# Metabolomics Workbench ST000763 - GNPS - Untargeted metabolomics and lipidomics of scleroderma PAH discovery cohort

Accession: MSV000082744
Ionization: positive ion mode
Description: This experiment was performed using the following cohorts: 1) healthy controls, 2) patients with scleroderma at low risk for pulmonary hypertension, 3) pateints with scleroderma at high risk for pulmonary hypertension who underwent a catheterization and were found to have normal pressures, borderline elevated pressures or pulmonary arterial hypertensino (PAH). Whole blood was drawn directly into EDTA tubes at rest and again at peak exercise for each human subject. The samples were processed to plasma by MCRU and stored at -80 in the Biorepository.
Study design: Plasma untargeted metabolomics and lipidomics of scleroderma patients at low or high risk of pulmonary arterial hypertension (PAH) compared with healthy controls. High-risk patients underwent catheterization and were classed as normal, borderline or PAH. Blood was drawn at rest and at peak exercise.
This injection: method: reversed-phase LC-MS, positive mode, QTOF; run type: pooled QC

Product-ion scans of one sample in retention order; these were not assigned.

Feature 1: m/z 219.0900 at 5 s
mz_values = [98.9718, 159.0267, 158.9893, 54.9863, 203.1318, 71.9507, 118.0807, 177.0365, 99.9743, 158.0059]
intensity_values = [1.00, 0.31, 0.19, 0.05, 0.05, 0.02, 0.02, 0.01, 0.01, 0.01]

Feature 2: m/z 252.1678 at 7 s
mz_values = [235.1689, 252.1691, 102.1277, 210.1599, 168.1137, 126.0653, 151.0857, 169.0988, 210.1244, 179.1061, 88.1138, 109.0403, 101.0602, 168.0764, 123.0516, 84.0837, 150.0272, 127.0507]
intensity_values = [1.00, 0.76, 0.41, 0.36, 0.35, 0.22, 0.19, 0.13, 0.11, 0.10, 0.10, 0.09, 0.09, 0.09, 0.07, 0.07, 0.06, 0.06]

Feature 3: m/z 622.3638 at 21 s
mz_values = [524.7387, 112.8959, 292.8755, 270.8306, 268.8307, 114.8933, 294.8721, 442.7369, 426.7650, 466.7594, 514.5576, 318.7150, 278.8982, 540.6975, 458.6753, 458.8816, 262.7576, 276.9018]
intensity_values = [1.00, 0.74, 0.66, 0.49, 0.46, 0.41, 0.37, 0.34, 0.33, 0.27, 0.24, 0.23, 0.21, 0.19, 0.18, 0.17, 0.16, 0.15]

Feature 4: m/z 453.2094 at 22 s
mz_values = [453.2082, 371.0267, 355.0527, 379.0313, 370.0268, 112.8951, 354.0482, 393.0745, 114.8897, 371.1055, 294.8711, 381.0319, 355.1335, 376.0521]
intensity_values = [1.00, 0.22, 0.08, 0.02, 0.02, 0.01, 0.01, 0.01, 0.01, 0.01, 0.01, 0.01, 0.01, 0.01]

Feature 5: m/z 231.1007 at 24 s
mz_values = [185.0884, 170.0655, 153.0625, 154.0706, 169.0570, 141.0650, 152.0554, 155.0783, 158.0661, 115.0500, 128.0572, 184.0823, 155.0442, 142.0693, 137.0732, 213.1579, 214.0816, 112.8942]
intensity_values = [1.00, 0.30, 0.14, 0.10, 0.09, 0.08, 0.07, 0.05, 0.05, 0.04, 0.02, 0.02, 0.02, 0.02, 0.01, 0.01, 0.01, 0.01]

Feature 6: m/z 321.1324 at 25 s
mz_values = [207.0650, 303.1200, 159.0431, 275.1313, 138.9385, 285.1115, 222.9864, 140.9364, 195.0643, 136.9414, 276.9108, 223.0835, 177.0585, 223.0668, 239.0233, 136.9792, 179.0672, 94.9305]
intensity_values = [1.00, 0.74, 0.34, 0.17, 0.14, 0.12, 0.08, 0.06, 0.06, 0.06, 0.04, 0.04, 0.03, 0.03, 0.02, 0.02, 0.02, 0.02]

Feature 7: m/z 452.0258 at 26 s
mz_values = [370.0239, 452.0262, 354.0502, 332.0576, 392.0768, 417.3000, 435.1917, 399.2863, 368.8570]
intensity_values = [1.00, 0.48, 0.33, 0.06, 0.03, 0.02, 0.01, 0.01, 0.01]

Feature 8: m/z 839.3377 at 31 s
mz_values = [453.1653, 425.1347, 839.3364]
intensity_values = [1.00, 0.51, 0.12]

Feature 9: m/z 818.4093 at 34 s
mz_values = [415.2099, 432.2363, 387.1792, 818.4073, 404.2048, 119.0853, 281.1383, 135.0794, 267.1215, 295.1158, 397.1993, 105.0697]
intensity_values = [1.00, 0.49, 0.31, 0.24, 0.20, 0.11, 0.06, 0.03, 0.02, 0.02, 0.02, 0.01]

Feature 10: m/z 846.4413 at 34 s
mz_values = [415.2091, 432.2357, 846.4369, 281.1377, 119.0853, 135.0802, 397.2004, 295.1170, 413.8921, 147.0649, 133.0644, 430.8650]
intensity_values = [1.00, 0.53, 0.17, 0.16, 0.15, 0.07, 0.06, 0.06, 0.02, 0.01, 0.01, 0.01]

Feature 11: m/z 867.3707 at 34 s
mz_values = [453.1654, 454.8820, 867.3671, 451.7267, 454.3940, 454.0573]
intensity_values = [1.00, 0.15, 0.14, 0.03, 0.01, 0.01]

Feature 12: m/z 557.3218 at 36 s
mz_values = [143.1183, 143.1540, 497.2003, 557.3147, 437.1809, 229.0576, 415.2154, 143.0883, 84.0812, 372.2258, 363.1176, 119.0839, 498.2168, 101.1061, 102.0917, 371.2325, 363.1343]
intensity_values = [1.00, 0.46, 0.22, 0.22, 0.05, 0.03, 0.03, 0.02, 0.02, 0.02, 0.02, 0.02, 0.02, 0.02, 0.02, 0.01, 0.01]

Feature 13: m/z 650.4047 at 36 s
mz_values = [650.3998, 219.1743, 415.2097, 235.1800, 236.1825, 432.2369, 437.1930, 454.1660, 119.0867, 236.1387, 281.1385, 453.1597, 404.1997, 438.1973, 135.0817, 455.1625, 203.1417, 416.2054]
intensity_values = [1.00, 0.45, 0.23, 0.21, 0.15, 0.11, 0.07, 0.05, 0.05, 0.03, 0.02, 0.02, 0.01, 0.01, 0.01, 0.01, 0.01, 0.01]

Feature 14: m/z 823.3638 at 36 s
mz_values = [437.1927, 823.3658, 409.1609, 453.1637]
intensity_values = [1.00, 0.33, 0.22, 0.03]

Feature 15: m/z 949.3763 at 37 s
mz_values = [453.1652, 535.1661, 949.3693, 889.3498, 475.1461, 867.3595, 437.1917, 867.3930, 535.3194]
intensity_values = [1.00, 0.42, 0.37, 0.14, 0.05, 0.04, 0.03, 0.02, 0.01]

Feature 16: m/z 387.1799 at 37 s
mz_values = [387.1838, 105.0708, 331.1301, 121.0652, 175.0141, 267.1210, 147.0645, 281.1005, 129.0540, 369.1765, 119.0489, 275.0686, 69.0350, 93.0691, 133.0646, 231.0780, 77.0397, 79.0550]
intensity_values = [1.00, 0.74, 0.28, 0.14, 0.09, 0.07, 0.03, 0.03, 0.03, 0.03, 0.03, 0.02, 0.02, 0.02, 0.02, 0.02, 0.02, 0.01]

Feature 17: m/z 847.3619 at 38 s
mz_values = [415.2094, 416.2138, 432.2360, 433.2408, 119.0858, 281.1383, 135.0805, 120.0892, 282.1414, 295.1172, 398.2033, 397.2002, 296.1212, 136.0840, 147.0651]
intensity_values = [1.00, 0.98, 0.46, 0.46, 0.16, 0.12, 0.06, 0.06, 0.06, 0.04, 0.03, 0.03, 0.02, 0.02, 0.01]

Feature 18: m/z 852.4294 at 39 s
mz_values = [437.1910, 438.1957]
intensity_values = [1.00, 0.99]

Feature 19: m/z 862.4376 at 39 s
mz_values = [415.2091, 432.2364, 862.4376, 431.2028, 448.2292, 297.1317, 119.0854, 281.1378, 133.0636, 279.1224, 430.2241, 416.2091, 454.1633, 135.0797, 413.1904, 446.2476, 438.1973, 447.2537]
intensity_values = [1.00, 0.52, 0.37, 0.29, 0.17, 0.16, 0.10, 0.05, 0.03, 0.02, 0.02, 0.02, 0.02, 0.02, 0.02, 0.02, 0.01, 0.01]

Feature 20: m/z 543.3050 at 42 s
mz_values = [543.3106, 129.1020, 437.1936, 129.1385, 526.3975, 327.2010, 328.2036, 133.0856, 508.3969, 490.3551, 526.2422, 415.2103, 87.0572, 84.0821, 283.1742, 128.1197, 453.1559, 177.1141]
intensity_values = [1.00, 0.66, 0.28, 0.28, 0.15, 0.12, 0.12, 0.05, 0.04, 0.03, 0.03, 0.03, 0.03, 0.03, 0.03, 0.02, 0.02, 0.02]

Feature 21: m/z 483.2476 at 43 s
mz_values = [483.2512, 69.0471, 415.2097, 119.0858, 430.3382, 412.3318, 466.3604, 448.3445, 423.2202, 281.1399, 465.3621, 135.0775, 388.3262, 466.3372, 423.2431, 384.3314, 465.2356, 448.3079]
intensity_values = [1.00, 0.22, 0.20, 0.12, 0.12, 0.10, 0.09, 0.07, 0.05, 0.03, 0.03, 0.03, 0.03, 0.02, 0.02, 0.02, 0.02, 0.02]

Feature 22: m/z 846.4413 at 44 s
mz_values = [415.2090, 432.2359, 281.1378, 119.0854, 846.4370, 135.0802, 397.1999, 295.1173, 413.8896, 133.0642]
intensity_values = [1.00, 0.32, 0.13, 0.12, 0.12, 0.05, 0.04, 0.04, 0.01, 0.01]

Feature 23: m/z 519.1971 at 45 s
mz_values = [437.1925, 519.1973, 459.1756, 416.2163, 502.2851, 119.0857, 415.2166, 453.1692, 502.3583, 120.0891, 501.3940, 395.0993, 478.1225, 451.1652, 102.1274]
intensity_values = [1.00, 0.25, 0.17, 0.11, 0.07, 0.03, 0.02, 0.02, 0.02, 0.02, 0.01, 0.01, 0.01, 0.01, 0.01]

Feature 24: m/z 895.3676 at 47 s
mz_values = [481.1636, 453.1674, 481.3501, 437.1946, 467.1844, 480.2012, 481.2858, 416.2088, 464.3447, 480.2521, 463.3355, 446.3342, 479.1985, 454.1695, 415.2028, 455.1637]
intensity_values = [1.00, 0.20, 0.14, 0.07, 0.03, 0.02, 0.02, 0.02, 0.02, 0.01, 0.01, 0.01, 0.01, 0.01, 0.01, 0.01]

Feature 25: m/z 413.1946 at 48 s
mz_values = [133.0645, 413.1965, 279.1212, 263.1258, 395.1793, 396.3043, 129.0524, 105.0717, 135.0806, 119.0834, 69.0367, 151.0753, 111.0447, 199.1115, 395.3120, 88.1141, 312.1895, 395.2880]
intensity_values = [1.00, 0.99, 0.83, 0.26, 0.11, 0.11, 0.06, 0.06, 0.05, 0.05, 0.04, 0.04, 0.04, 0.03, 0.03, 0.03, 0.02, 0.02]

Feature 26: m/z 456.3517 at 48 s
mz_values = [88.1135, 439.3357, 421.3293, 456.3533, 403.3192, 439.2349, 375.3263, 59.0639, 385.3107, 327.1946, 133.0859, 397.2010, 393.3415, 305.2488, 119.0860, 385.2970, 279.2354, 156.1314]
intensity_values = [1.00, 0.51, 0.34, 0.34, 0.25, 0.11, 0.09, 0.08, 0.07, 0.06, 0.06, 0.05, 0.04, 0.04, 0.04, 0.03, 0.03, 0.03]

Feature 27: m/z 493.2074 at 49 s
mz_values = [493.2106, 451.1624, 331.1304, 395.0982, 433.1508, 377.0901, 387.1902, 476.3041, 175.0160, 275.0743, 339.0388, 165.0317, 364.1746, 476.2744, 313.1209, 88.1135, 433.1752, 475.3547]
intensity_values = [1.00, 0.97, 0.34, 0.26, 0.19, 0.16, 0.16, 0.08, 0.07, 0.05, 0.04, 0.04, 0.04, 0.03, 0.03, 0.03, 0.03, 0.02]

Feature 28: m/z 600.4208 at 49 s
mz_values = [600.4229, 186.2208, 415.2106, 119.0864, 371.2218, 230.2465, 415.2529, 281.1413, 135.0801, 583.4365, 565.4348, 186.1601, 133.0864, 295.1190, 538.1208, 231.2516, 221.1415, 129.0557]
intensity_values = [1.00, 0.26, 0.18, 0.10, 0.03, 0.03, 0.03, 0.02, 0.02, 0.02, 0.01, 0.01, 0.01, 0.01, 0.01, 0.01, 0.01, 0.01]

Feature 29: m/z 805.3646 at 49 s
mz_values = [437.1913, 805.3651, 391.1763, 453.1636, 421.2170]
intensity_values = [1.00, 0.35, 0.12, 0.01, 0.01]

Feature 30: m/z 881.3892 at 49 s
mz_values = [467.1822, 881.3890, 453.1665, 513.1763, 465.2150]
intensity_values = [1.00, 0.15, 0.14, 0.02, 0.01]

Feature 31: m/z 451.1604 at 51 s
mz_values = [451.1625, 395.1010, 331.1308, 387.1942, 377.0934, 433.1558, 175.0148, 434.1814, 339.0369, 275.0664, 321.0276, 165.0311, 433.8850, 391.1620, 313.1203, 231.0776, 119.0848, 369.1802]
intensity_values = [1.00, 0.26, 0.20, 0.09, 0.09, 0.09, 0.05, 0.04, 0.03, 0.03, 0.03, 0.02, 0.02, 0.02, 0.02, 0.01, 0.01, 0.01]

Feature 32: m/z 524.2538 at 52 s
mz_values = [451.1632, 395.1007, 524.2527, 331.1291, 507.2229, 433.1517, 387.1911, 377.0890, 339.0373, 175.0151, 275.0656]
intensity_values = [1.00, 0.20, 0.15, 0.12, 0.08, 0.08, 0.08, 0.06, 0.02, 0.01, 0.01]

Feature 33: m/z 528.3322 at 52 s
mz_values = [528.3311, 493.3823, 511.3895, 415.2098, 468.1339, 475.3789, 119.0864, 472.1336, 279.2340, 281.1371, 100.1134, 334.0620, 327.2034, 248.0233, 457.3661, 195.1312, 304.0534, 260.0114]
intensity_values = [1.00, 0.53, 0.46, 0.35, 0.33, 0.26, 0.25, 0.19, 0.09, 0.09, 0.08, 0.08, 0.08, 0.07, 0.07, 0.06, 0.06, 0.06]

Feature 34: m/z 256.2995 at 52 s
mz_values = [256.2988, 60.0830, 57.0726, 71.0870, 58.0676, 85.1018]
intensity_values = [1.00, 0.09, 0.05, 0.03, 0.02, 0.01]

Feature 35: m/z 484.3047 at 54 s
mz_values = [484.3021, 449.3579, 431.3520, 467.3676, 403.3577, 88.1127, 413.3410, 389.3394, 100.1109, 395.3294, 385.3462, 305.2460, 387.3307, 421.3599, 333.2801, 317.2516, 371.3305, 283.1752]
intensity_values = [1.00, 0.48, 0.44, 0.42, 0.28, 0.27, 0.26, 0.12, 0.08, 0.07, 0.05, 0.04, 0.04, 0.03, 0.03, 0.03, 0.03, 0.03]

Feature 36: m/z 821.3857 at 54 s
mz_values = [407.1824, 437.1931, 821.3879, 453.1638, 256.2985, 423.1613, 407.2892]
intensity_values = [1.00, 0.74, 0.41, 0.09, 0.03, 0.02, 0.01]

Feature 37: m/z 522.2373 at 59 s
mz_values = [449.1474, 393.0833, 522.2402, 505.2181, 337.0222, 437.1925, 105.0698, 260.9890, 385.1622, 256.2982, 466.1774, 265.1017, 119.0467, 505.3548]
intensity_values = [1.00, 0.41, 0.35, 0.33, 0.11, 0.07, 0.04, 0.04, 0.03, 0.03, 0.02, 0.02, 0.02, 0.02]

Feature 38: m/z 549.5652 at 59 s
mz_values = [256.2992, 549.5666, 257.3024, 258.3061]
intensity_values = [1.00, 0.55, 0.12, 0.05]

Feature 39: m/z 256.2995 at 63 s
mz_values = [256.2992, 60.0830, 57.0727, 71.0872, 58.0677, 85.1019]
intensity_values = [1.00, 0.09, 0.05, 0.04, 0.03, 0.02]

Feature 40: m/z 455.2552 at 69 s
mz_values = [455.2531, 59.0625, 419.3502, 401.3390, 437.3582, 119.0860, 438.3515, 391.3538, 256.2989, 395.3493, 257.3004, 228.2333, 397.2002, 420.3263, 133.0646, 377.3354, 245.2274, 335.1941]
intensity_values = [1.00, 0.53, 0.07, 0.05, 0.04, 0.04, 0.03, 0.03, 0.03, 0.03, 0.02, 0.02, 0.02, 0.01, 0.01, 0.01, 0.01, 0.01]

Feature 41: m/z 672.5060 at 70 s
mz_values = [257.3026, 256.2990, 258.3062, 672.5051, 655.3123, 599.2454, 590.3107, 531.2493, 543.1879]
intensity_values = [1.00, 0.96, 0.32, 0.26, 0.17, 0.02, 0.02, 0.01, 0.01]

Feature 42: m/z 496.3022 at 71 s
mz_values = [100.1133, 397.1972, 184.0744, 185.0743, 263.1239, 478.3155, 283.1776, 479.3791, 104.1077, 461.3586, 443.3513, 479.2220, 256.3015, 83.0893, 119.0874, 186.0769, 479.3352, 257.2966]
intensity_values = [1.00, 0.52, 0.30, 0.26, 0.24, 0.20, 0.19, 0.13, 0.12, 0.10, 0.09, 0.09, 0.08, 0.08, 0.07, 0.07, 0.07, 0.05]

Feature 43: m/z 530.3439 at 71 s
mz_values = [530.3430, 88.1134, 281.2474, 317.2690, 513.4136, 299.2563, 477.3984, 495.3919, 245.2243, 263.2347, 470.1652, 431.3776, 161.1320, 179.1419, 415.2186, 459.3815, 249.1064, 495.4157]
intensity_values = [1.00, 0.33, 0.24, 0.16, 0.12, 0.07, 0.04, 0.04, 0.04, 0.04, 0.03, 0.02, 0.02, 0.02, 0.02, 0.02, 0.02, 0.02]

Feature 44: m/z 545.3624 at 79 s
mz_values = [184.0729, 527.3309, 185.0765, 104.1076, 105.1105, 125.0002, 543.6035, 486.2536, 86.0975]
intensity_values = [1.00, 0.60, 0.24, 0.22, 0.05, 0.05, 0.04, 0.03, 0.03]

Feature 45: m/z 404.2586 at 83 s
mz_values = [129.0180, 330.1627, 185.0805, 186.0844, 139.0019, 260.1569, 362.2255, 157.0127, 130.0217, 274.0995, 259.1532, 217.0335, 329.1593, 140.0052, 273.0972, 218.0377, 158.0155, 214.0784]
intensity_values = [1.00, 0.94, 0.92, 0.73, 0.57, 0.56, 0.51, 0.45, 0.43, 0.31, 0.29, 0.28, 0.26, 0.26, 0.25, 0.22, 0.21, 0.19]

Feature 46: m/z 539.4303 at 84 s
mz_values = [521.4188, 504.4136, 503.4072, 522.4193, 391.3548, 485.3938, 405.3708, 223.1620, 467.3839, 375.3554, 407.3141, 409.3266, 479.3144, 486.3997, 394.3084, 184.0770, 485.4111, 371.2958]
intensity_values = [1.00, 0.33, 0.30, 0.19, 0.16, 0.09, 0.09, 0.09, 0.07, 0.07, 0.06, 0.06, 0.06, 0.05, 0.05, 0.05, 0.05, 0.05]

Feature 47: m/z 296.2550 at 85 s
mz_values = [149.0226, 279.1648, 279.2381, 166.0063, 184.0176, 254.1527, 279.2232, 195.1257, 194.0889, 100.1123, 240.0842, 254.1637, 57.0750, 213.0793, 212.1327, 205.0898, 181.1013, 178.1165]
intensity_values = [1.00, 0.50, 0.18, 0.12, 0.12, 0.10, 0.09, 0.09, 0.08, 0.06, 0.06, 0.06, 0.05, 0.05, 0.05, 0.05, 0.05, 0.05]

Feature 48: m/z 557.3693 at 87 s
mz_values = [522.4229, 372.2298, 371.2261, 540.4308, 557.3758, 504.4109, 133.0861, 89.0605, 177.1096, 499.3456, 392.3580, 416.2890, 134.0910, 486.4044, 380.2915, 178.1149, 468.3859, 221.1359]
intensity_values = [1.00, 0.57, 0.55, 0.47, 0.38, 0.30, 0.23, 0.11, 0.11, 0.09, 0.07, 0.06, 0.06, 0.05, 0.05, 0.05, 0.04, 0.04]

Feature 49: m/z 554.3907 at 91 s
mz_values = [496.3396, 184.0730, 554.3932, 478.3272, 104.1069]
intensity_values = [1.00, 0.14, 0.13, 0.08, 0.03]

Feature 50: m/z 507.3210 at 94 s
mz_values = [496.3386, 459.2482, 184.0717, 478.3301, 425.2096, 104.1072, 497.3398, 313.2696, 146.9788, 462.2914, 460.2463, 490.2380, 258.1099, 365.1992, 489.4157, 449.2413, 462.2704, 447.1786]
intensity_values = [1.00, 0.34, 0.16, 0.14, 0.09, 0.08, 0.05, 0.04, 0.03, 0.03, 0.03, 0.02, 0.02, 0.02, 0.02, 0.02, 0.01, 0.01]

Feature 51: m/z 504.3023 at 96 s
mz_values = [504.3086, 363.2896, 486.2949, 445.2738, 332.2906, 102.1293, 486.3963, 401.2504, 345.2874, 444.2803, 173.1366, 443.2679, 104.1040, 487.2798, 216.0535, 487.3495, 289.2465, 119.0837]
intensity_values = [1.00, 0.27, 0.11, 0.06, 0.03, 0.02, 0.02, 0.02, 0.01, 0.01, 0.01, 0.01, 0.01, 0.01, 0.01, 0.01, 0.01, 0.01]

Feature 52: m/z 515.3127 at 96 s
mz_values = [515.3118, 478.3271, 104.1069, 485.7729, 431.1859, 313.2726, 329.2069, 498.4001, 162.9457, 419.1863, 330.2066, 316.9486, 86.0981, 419.2574, 240.0970, 478.2676, 281.2455, 328.2020]
intensity_values = [1.00, 0.11, 0.09, 0.05, 0.04, 0.03, 0.02, 0.02, 0.02, 0.02, 0.02, 0.01, 0.01, 0.01, 0.01, 0.01, 0.01, 0.01]

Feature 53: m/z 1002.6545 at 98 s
mz_values = [1002.6522, 991.6632, 518.3206, 534.2916, 496.3365, 992.6923, 544.3364, 616.1768, 992.6554, 522.3550, 519.3157, 536.2986, 459.2547, 754.9801, 478.3281, 104.1087, 497.3468, 535.2936]
intensity_values = [1.00, 0.15, 0.12, 0.08, 0.06, 0.02, 0.02, 0.01, 0.01, 0.01, 0.01, 0.01, 0.01, 0.01, 0.01, 0.01, 0.01, 0.01]

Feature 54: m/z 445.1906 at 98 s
mz_values = [445.1902, 389.1296, 223.0515, 333.0653, 279.1140, 335.1764, 271.2066, 297.1252, 241.0625, 215.1431, 257.0330, 159.0798, 57.0729, 59.0630, 111.0202, 147.0202, 147.1137, 265.2032]
intensity_values = [1.00, 0.25, 0.10, 0.08, 0.06, 0.04, 0.04, 0.02, 0.02, 0.02, 0.02, 0.01, 0.01, 0.01, 0.01, 0.01, 0.01, 0.01]

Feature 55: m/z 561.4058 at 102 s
mz_values = [561.4070, 502.2394, 59.0629, 501.2400, 104.1074, 281.1778, 337.2412, 543.3877, 501.1778, 339.2582, 543.4113, 283.1876, 501.1956, 105.1098]
intensity_values = [1.00, 0.13, 0.03, 0.02, 0.02, 0.01, 0.01, 0.01, 0.01, 0.01, 0.01, 0.01, 0.01, 0.01]

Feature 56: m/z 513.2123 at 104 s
mz_values = [457.1501, 513.2122, 250.9854, 496.3955, 328.2051, 327.2002, 478.3964, 133.0845, 393.1819, 184.0714, 442.3727, 187.0120, 460.3897]
intensity_values = [1.00, 0.52, 0.11, 0.10, 0.06, 0.05, 0.03, 0.02, 0.02, 0.02, 0.01, 0.01, 0.01]

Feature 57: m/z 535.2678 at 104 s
mz_values = [535.2688, 59.0630, 518.2629, 255.1593, 477.2083, 500.3773, 435.1725, 475.3117, 476.2812, 363.1641, 339.2518, 517.3715, 499.3736, 476.2271, 518.2299, 264.1334, 119.0834, 518.4110]
intensity_values = [1.00, 0.17, 0.05, 0.03, 0.02, 0.01, 0.01, 0.01, 0.01, 0.01, 0.01, 0.01, 0.01, 0.01, 0.01, 0.01, 0.01, 0.01]

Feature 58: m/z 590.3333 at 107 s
mz_values = [435.1702, 590.3354, 491.2319, 229.0005, 379.1074, 183.0405, 100.1117, 417.1567, 184.0727, 532.3351, 165.0314, 510.4275, 573.4460, 510.4452, 573.4177, 339.2546, 147.0205, 573.3687]
intensity_values = [1.00, 0.95, 0.39, 0.23, 0.07, 0.06, 0.05, 0.03, 0.03, 0.02, 0.02, 0.02, 0.02, 0.02, 0.01, 0.01, 0.01, 0.01]

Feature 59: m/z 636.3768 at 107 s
mz_values = [184.0721, 619.3344, 576.2693, 619.4468]
intensity_values = [1.00, 0.06, 0.05, 0.04]

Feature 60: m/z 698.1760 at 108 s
mz_values = [638.1544, 698.1798, 594.1638, 521.1402, 656.1751, 579.1306, 184.0724, 284.3318, 550.1848, 498.1566, 498.1360, 636.1595, 535.1509, 612.1844, 612.1711]
intensity_values = [1.00, 0.43, 0.16, 0.10, 0.05, 0.02, 0.02, 0.02, 0.02, 0.01, 0.01, 0.01, 0.01, 0.01, 0.01]

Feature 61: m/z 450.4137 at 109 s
mz_values = [450.4188, 88.1128, 433.1533, 432.3533, 415.3209, 367.2251, 239.1402, 414.3379, 433.3164, 303.2193, 349.2059, 387.3068, 433.2312, 433.3429, 390.2526, 119.0826, 319.1840, 102.1287]
intensity_values = [1.00, 0.72, 0.28, 0.09, 0.08, 0.05, 0.05, 0.04, 0.04, 0.03, 0.03, 0.02, 0.02, 0.02, 0.02, 0.01, 0.01, 0.01]

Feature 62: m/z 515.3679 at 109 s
mz_values = [515.3690, 459.1592, 458.1551, 480.4032, 456.2912, 327.2959, 455.1301, 455.2777, 250.9889, 416.2199, 462.4044, 235.1336, 100.1136, 498.4247, 101.1127, 434.4174, 237.1426, 104.1057]
intensity_values = [1.00, 0.48, 0.15, 0.04, 0.04, 0.03, 0.02, 0.02, 0.02, 0.02, 0.02, 0.02, 0.02, 0.02, 0.02, 0.01, 0.01, 0.01]

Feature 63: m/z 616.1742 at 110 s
mz_values = [616.1751, 557.1635, 417.2597, 416.2555, 498.1469, 133.0852, 415.2553, 177.1113, 89.0605, 599.4559]
intensity_values = [1.00, 0.10, 0.03, 0.03, 0.01, 0.01, 0.01, 0.01, 0.01, 0.01]

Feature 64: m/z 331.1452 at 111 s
mz_values = [235.1477, 220.1246, 331.1465, 313.1351, 205.0992, 223.1487, 314.1435, 98.9850, 281.1069, 149.0246, 150.0255, 219.1217, 91.0576, 253.0023, 92.0575, 237.1594, 206.0884, 299.1156]
intensity_values = [1.00, 0.74, 0.16, 0.08, 0.08, 0.04, 0.03, 0.03, 0.03, 0.03, 0.02, 0.02, 0.02, 0.02, 0.02, 0.02, 0.01, 0.01]

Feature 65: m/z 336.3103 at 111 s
mz_values = [151.0967, 319.2854, 89.0614, 133.0856, 169.1592, 301.2880, 107.0693, 71.0879, 249.2256, 57.0719]
intensity_values = [1.00, 0.60, 0.24, 0.09, 0.04, 0.02, 0.02, 0.01, 0.01, 0.01]

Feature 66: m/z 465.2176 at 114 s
mz_values = [235.1475, 331.1442, 465.2147, 220.1238, 237.1613, 259.0157, 223.1485, 213.0508, 448.3455, 313.1379, 197.0741, 281.1071, 119.0837, 225.0652, 447.3514, 430.3416, 195.0452, 409.1115]
intensity_values = [1.00, 0.58, 0.46, 0.30, 0.28, 0.20, 0.19, 0.15, 0.14, 0.12, 0.11, 0.10, 0.09, 0.09, 0.07, 0.06, 0.06, 0.06]

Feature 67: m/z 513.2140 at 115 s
mz_values = [457.1500, 513.2139, 184.0728, 495.3505, 393.1772, 250.9839, 186.0755]
intensity_values = [1.00, 0.38, 0.02, 0.01, 0.01, 0.01, 0.01]

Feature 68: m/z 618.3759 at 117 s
mz_values = [618.3743, 88.1132, 533.3394, 559.1684, 531.2736, 474.2679, 600.4705, 616.2029, 558.1552, 102.1272, 397.1976, 119.0847, 500.1448, 473.2587, 545.1500, 600.1594]
intensity_values = [1.00, 0.17, 0.11, 0.06, 0.03, 0.03, 0.01, 0.01, 0.01, 0.01, 0.01, 0.01, 0.01, 0.01, 0.01, 0.01]

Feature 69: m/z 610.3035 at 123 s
mz_values = [575.4650, 593.4753, 610.3013, 557.4539, 279.2310, 102.1291, 277.2149, 548.3022, 435.3468, 293.2448, 295.2259, 403.3524, 539.4473, 297.2455, 313.2390, 185.1188, 475.3791, 461.3592]
intensity_values = [1.00, 0.66, 0.54, 0.45, 0.26, 0.16, 0.11, 0.08, 0.08, 0.07, 0.06, 0.05, 0.05, 0.05, 0.04, 0.03, 0.03, 0.03]

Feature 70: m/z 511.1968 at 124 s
mz_values = [511.1983, 455.1341, 184.0740, 493.3468, 185.0781, 104.1081, 509.5890, 124.9994]
intensity_values = [1.00, 0.50, 0.10, 0.06, 0.03, 0.02, 0.01, 0.01]

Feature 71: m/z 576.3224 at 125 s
mz_values = [576.3225, 88.1138, 531.2735, 119.0863, 263.1276, 397.2000, 133.0648, 411.1804, 307.1162, 235.1488, 574.4948, 433.1570, 243.1027, 135.0818, 261.1137, 237.1648]
intensity_values = [1.00, 0.45, 0.45, 0.19, 0.08, 0.07, 0.05, 0.04, 0.02, 0.01, 0.01, 0.01, 0.01, 0.01, 0.01, 0.01]

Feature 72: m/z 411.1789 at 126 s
mz_values = [411.1763, 133.0655, 310.1719, 296.1866, 304.6953, 327.0781, 351.2033, 327.1968, 177.1134, 394.3650, 89.0634, 105.0703, 351.2232, 352.3224, 180.1771, 123.0866, 277.1047, 309.1961]
intensity_values = [1.00, 0.62, 0.38, 0.24, 0.12, 0.08, 0.06, 0.06, 0.06, 0.05, 0.05, 0.05, 0.05, 0.04, 0.03, 0.03, 0.03, 0.03]

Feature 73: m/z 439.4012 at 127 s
mz_values = [239.1500, 240.1537, 422.3571, 133.0865, 89.0615, 134.0903, 177.1128, 90.0646, 178.1169, 195.1221, 151.0965, 421.3540, 196.1268, 319.1938, 152.1007, 88.1137, 335.1867]
intensity_values = [1.00, 0.94, 0.88, 0.34, 0.21, 0.12, 0.09, 0.05, 0.04, 0.04, 0.03, 0.02, 0.02, 0.02, 0.01, 0.01, 0.01]

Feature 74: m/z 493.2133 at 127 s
mz_values = [433.1546, 377.0912, 335.1773, 321.0287, 279.1148, 271.2057, 223.0510, 493.2101, 215.1404, 476.3830, 476.2991, 213.1649, 243.1729, 193.0414, 308.1139]
intensity_values = [1.00, 0.27, 0.22, 0.13, 0.11, 0.10, 0.08, 0.06, 0.04, 0.03, 0.02, 0.02, 0.02, 0.01, 0.01]
